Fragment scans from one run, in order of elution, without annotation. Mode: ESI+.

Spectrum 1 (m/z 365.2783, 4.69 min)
348.191, 154; 307.265, 999; 299.203, 192; 263.217, 265; 262.209, 446; 247.177, 250; 241.233, 265; 240.224, 430; 185.139, 181; 178.112, 177; 126.049, 269

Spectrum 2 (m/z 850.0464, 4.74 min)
850.048, 357; 808.998, 178; 808.001, 999; 675.982, 116; 655.974, 51; 563.966, 34; 543.960, 92; 523.941, 35; 451.953, 68; 337.944, 34; 299.923, 52; 245.940, 62; 175.992, 31

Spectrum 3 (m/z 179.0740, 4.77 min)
97.102, 999

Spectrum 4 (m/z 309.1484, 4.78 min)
309.151, 999; 307.279, 78; 294.127, 66; 293.209, 47; 292.203, 59; 291.194, 70; 289.182, 52; 277.126, 71; 275.161, 47; 267.103, 68; 263.165, 42; 250.128, 51; 249.097, 47; 241.090, 50; 237.090, 49; 236.071, 55; 235.076, 67; 232.018, 53; 229.194, 50; 229.083, 69; 228.076, 47; 227.080, 58; 207.082, 51; 192.056, 52; 188.081, 38; 177.101, 69; 175.079, 49; 161.060, 76; 159.083, 93; 157.066, 96; 137.062, 122; 135.119, 58; 133.060, 55; 125.098, 65; 95.086, 70; 83.050, 73

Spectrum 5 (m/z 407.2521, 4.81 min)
407.257, 999; 405.237, 157; 405.190, 72; 390.254, 168; 372.263, 65; 355.155, 62; 349.146, 145; 345.242, 187; 302.184, 150; 291.162, 143; 252.938, 111; 233.191, 113; 228.995, 127; 209.151, 152; 207.139, 106; 203.142, 159; 203.054, 42; 185.075, 90; 179.109, 145; 175.155, 111; 172.974, 161; 140.056, 157; 139.074, 143; 139.045, 194; 123.076, 145; 121.040, 81; 105.066, 127; 95.048, 108

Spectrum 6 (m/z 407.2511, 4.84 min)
407.249, 999; 379.261, 76; 371.234, 150; 370.244, 92; 343.253, 105; 287.232, 80; 252.196, 105; 243.151, 123; 235.152, 118; 225.150, 101; 217.132, 123; 203.149, 136; 199.149, 89; 187.098, 143; 185.120, 224; 172.090, 127; 165.165, 89; 165.097, 125; 160.120, 89; 156.088, 110; 143.089, 136; 139.049, 228; 137.096, 112; 121.035, 150; 95.084, 136

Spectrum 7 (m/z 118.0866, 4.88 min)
118.137, 47; 118.086, 999; 118.067, 250

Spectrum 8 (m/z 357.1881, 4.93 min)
357.187, 999; 355.295, 60; 355.270, 59; 355.244, 60; 353.161, 50; 352.169, 79; 351.145, 117; 342.245, 45; 341.236, 204; 338.241, 95; 324.236, 56; 323.015, 59; 321.209, 62; 305.192, 88; 301.219, 54; 299.155, 53; 287.187, 166; 273.143, 69; 265.213, 62; 256.255, 78; 255.254, 90; 254.248, 961; 248.989, 72; 233.154, 107; 202.171, 73; 179.099, 53; 157.094, 104; 137.095, 50; 109.026, 101

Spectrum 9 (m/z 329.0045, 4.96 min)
329.007, 442; 327.228, 85; 327.120, 216; 312.289, 219; 311.222, 140; 309.193, 192; 285.291, 192; 285.155, 97; 271.192, 128; 259.201, 152; 252.987, 192; 251.194, 210; 250.999, 308; 203.111, 134; 194.002, 183; 193.003, 204; 183.171, 317; 179.142, 180; 177.101, 37; 176.987, 707; 175.995, 168; 174.991, 853; 163.116, 97; 143.104, 219; 130.045, 85; 129.065, 369; 113.093, 119; 107.065, 323; 98.982, 999

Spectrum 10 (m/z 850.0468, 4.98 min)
850.055, 242; 810.004, 35; 809.002, 163; 808.000, 999; 676.991, 31; 675.979, 176; 655.977, 48; 583.968, 38; 563.950, 44; 451.954, 66; 431.942, 46; 411.933, 33; 339.942, 35; 319.927, 67; 299.925, 31; 299.162, 183; 248.913, 46; 245.935, 53; 229.921, 34

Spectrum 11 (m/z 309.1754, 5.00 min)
291.181, 94; 261.157, 120; 245.216, 50; 231.172, 58; 229.192, 40; 189.086, 36; 188.150, 82; 183.171, 999; 177.124, 93; 175.109, 42; 167.051, 64; 165.161, 109; 153.129, 88; 109.097, 262; 99.112, 89; 96.087, 62; 95.083, 300; 86.105, 69; 85.099, 54

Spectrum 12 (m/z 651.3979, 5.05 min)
651.388, 999; 635.302, 41; 634.409, 70; 615.391, 45; 549.348, 48; 549.319, 46; 507.275, 67; 480.303, 43; 455.266, 46; 427.181, 43; 401.213, 77; 383.211, 43; 359.114, 43; 356.199, 55; 351.155, 76; 333.135, 104; 329.274, 47; 328.209, 46; 308.115, 44; 306.209, 58; 304.092, 44; 292.263, 43; 289.060, 46; 280.254, 44; 271.141, 43; 269.184, 42; 251.168, 48; 241.182, 56; 228.125, 47; 227.130, 61; 192.110, 38; 172.125, 50; 171.111, 42; 121.097, 50; 113.099, 40; 107.086, 52

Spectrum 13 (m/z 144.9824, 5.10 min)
144.980, 999; 122.971, 260; 121.966, 904; 103.952, 182

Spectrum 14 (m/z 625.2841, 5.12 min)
625.284, 999; 623.361, 65; 623.294, 166; 623.027, 159; 622.029, 499; 546.333, 126; 545.331, 240; 540.052, 53; 540.002, 69; 529.336, 66; 528.316, 156; 527.320, 809; 499.335, 56; 446.317, 205; 445.319, 854; 428.300, 59; 426.238, 58; 423.127, 51; 409.214, 64; 406.179, 66; 369.161, 59; 357.303, 71; 345.200, 64; 336.937, 60; 265.184, 51; 254.927, 58; 241.190, 75; 239.143, 68; 237.218, 49; 209.135, 50; 209.085, 60; 175.111, 50; 171.107, 61; 135.119, 53; 124.042, 57; 111.114, 57

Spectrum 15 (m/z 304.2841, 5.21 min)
304.284, 999; 286.269, 295; 268.262, 143; 256.269, 63; 238.191, 72; 184.073, 119; 166.092, 80; 155.174, 54; 151.099, 118; 135.115, 21; 111.114, 67; 95.085, 47

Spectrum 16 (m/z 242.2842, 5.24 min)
242.284, 999; 151.371, 15

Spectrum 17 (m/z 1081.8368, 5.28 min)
742.693, 47; 742.644, 214; 741.647, 404; 393.321, 81; 372.331, 174; 371.325, 623; 270.267, 36; 269.267, 239; 268.261, 999

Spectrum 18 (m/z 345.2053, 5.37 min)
343.184, 356; 329.262, 142; 329.190, 101; 328.203, 403; 327.194, 999; 325.196, 145; 312.230, 133; 309.202, 122; 307.223, 180; 293.204, 107; 272.203, 43; 264.156, 93; 263.172, 200; 251.175, 171; 242.235, 174; 241.245, 298; 240.230, 958; 201.160, 133; 163.072, 463; 147.122, 240; 139.111, 113; 107.074, 174; 104.069, 295

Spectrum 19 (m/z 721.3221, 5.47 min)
429.191, 41; 409.210, 54; 408.211, 88; 407.209, 504; 337.109, 98; 328.257, 162; 327.251, 999; 318.300, 45; 317.102, 34

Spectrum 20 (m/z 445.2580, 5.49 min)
385.227, 43; 349.290, 101; 306.275, 215; 305.269, 999; 195.116, 54; 171.142, 33; 151.097, 87

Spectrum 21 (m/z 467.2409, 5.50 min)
429.179, 46; 427.179, 39; 425.169, 50; 424.179, 67; 423.168, 112; 410.211, 33; 409.202, 82; 408.207, 138; 407.211, 518; 387.245, 46; 385.295, 92; 328.256, 151; 327.252, 999; 152.062, 36; 143.109, 31; 111.080, 39

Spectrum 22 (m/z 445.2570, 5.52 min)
385.221, 42; 366.320, 118; 363.306, 31; 350.326, 36; 350.298, 133; 349.294, 563; 306.268, 170; 305.268, 999; 195.121, 154; 151.094, 57

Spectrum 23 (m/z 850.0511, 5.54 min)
810.016, 38; 808.993, 167; 807.996, 999; 695.976, 78; 675.976, 138; 655.977, 42; 563.960, 39; 543.956, 47; 467.194, 37; 451.959, 35; 451.245, 57; 431.949, 30; 371.270, 88; 359.946, 35; 328.974, 46; 299.922, 60; 245.933, 36; 236.959, 49; 234.965, 39; 226.910, 35

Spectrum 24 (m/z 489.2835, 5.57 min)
411.353, 46; 410.354, 152; 394.316, 63; 393.324, 172; 351.305, 48; 350.298, 227; 349.295, 999; 239.149, 47; 195.122, 61; 177.110, 30; 133.086, 47; 89.057, 34

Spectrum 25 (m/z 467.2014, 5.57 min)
467.204, 999; 451.221, 89; 405.249, 105; 389.251, 74; 388.248, 179; 387.895, 62; 387.250, 535; 386.296, 124; 385.297, 359; 385.222, 107; 381.191, 112; 363.233, 63; 359.283, 114; 335.218, 99; 317.214, 172; 309.206, 114; 283.210, 112; 279.155, 117; 277.154, 100; 259.233, 82; 254.171, 89; 251.192, 75; 251.086, 124; 245.189, 110; 229.153, 140; 229.062, 84; 228.202, 68; 228.156, 125; 204.141, 90; 197.128, 77; 175.153, 124; 137.104, 105; 119.082, 87; 113.061, 82; 99.082, 90; 99.045, 89

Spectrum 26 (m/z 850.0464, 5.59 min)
850.046, 380; 810.009, 41; 809.014, 215; 808.002, 999; 693.988, 32; 675.979, 155; 656.970, 32; 583.979, 34; 563.974, 49; 543.957, 39; 451.950, 56; 415.313, 67; 359.945, 41; 320.914, 42; 319.938, 50; 248.914, 42; 236.954, 31

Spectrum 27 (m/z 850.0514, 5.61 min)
850.052, 466; 832.485, 31; 809.996, 43; 808.992, 168; 808.002, 999; 693.996, 49; 675.970, 146; 583.966, 42; 563.961, 68; 543.958, 114; 523.961, 36; 455.236, 31; 451.958, 49; 415.307, 97; 411.942, 33; 320.926, 39; 246.919, 37; 245.932, 36; 236.956, 32; 228.911, 44; 227.924, 33; 173.114, 35; 161.090, 31

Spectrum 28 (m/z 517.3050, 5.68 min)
517.300, 447; 439.361, 65; 438.351, 113; 437.348, 999; 287.254, 41; 285.181, 38; 283.174, 112; 243.229, 98; 184.077, 108; 155.184, 59; 133.084, 54

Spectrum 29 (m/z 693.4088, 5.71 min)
621.003, 34; 619.010, 55; 615.459, 75; 614.455, 296; 613.451, 999; 467.000, 57; 459.289, 32; 390.987, 84; 359.190, 38; 314.978, 102; 296.968, 47; 293.012, 36; 287.259, 55; 282.988, 37; 243.237, 42; 221.139, 33; 217.003, 135; 206.983, 104; 177.114, 135; 133.087, 98

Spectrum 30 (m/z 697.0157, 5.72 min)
697.012, 524; 695.017, 294; 623.014, 75; 621.005, 202; 620.009, 56; 619.008, 144; 614.446, 89; 613.456, 59; 544.992, 78; 543.010, 81; 525.001, 44; 468.992, 104; 466.993, 205; 445.033, 40; 421.225, 38; 392.984, 114; 390.985, 315; 372.974, 78; 369.018, 51; 360.994, 56; 360.182, 67; 359.187, 294; 358.988, 36; 315.984, 39; 314.978, 720; 296.967, 261; 295.005, 94; 293.010, 159; 284.986, 38; 282.992, 114; 264.983, 38; 218.003, 51; 217.002, 999; 206.980, 478; 203.028, 39; 188.970, 59

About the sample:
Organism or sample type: Homo sapiens
Acquired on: maXis
Preparation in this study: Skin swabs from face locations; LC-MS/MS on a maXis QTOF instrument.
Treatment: Colgate facial cleanser
Time: day 14, 24 hours after use
Material: facial skin swab
Study: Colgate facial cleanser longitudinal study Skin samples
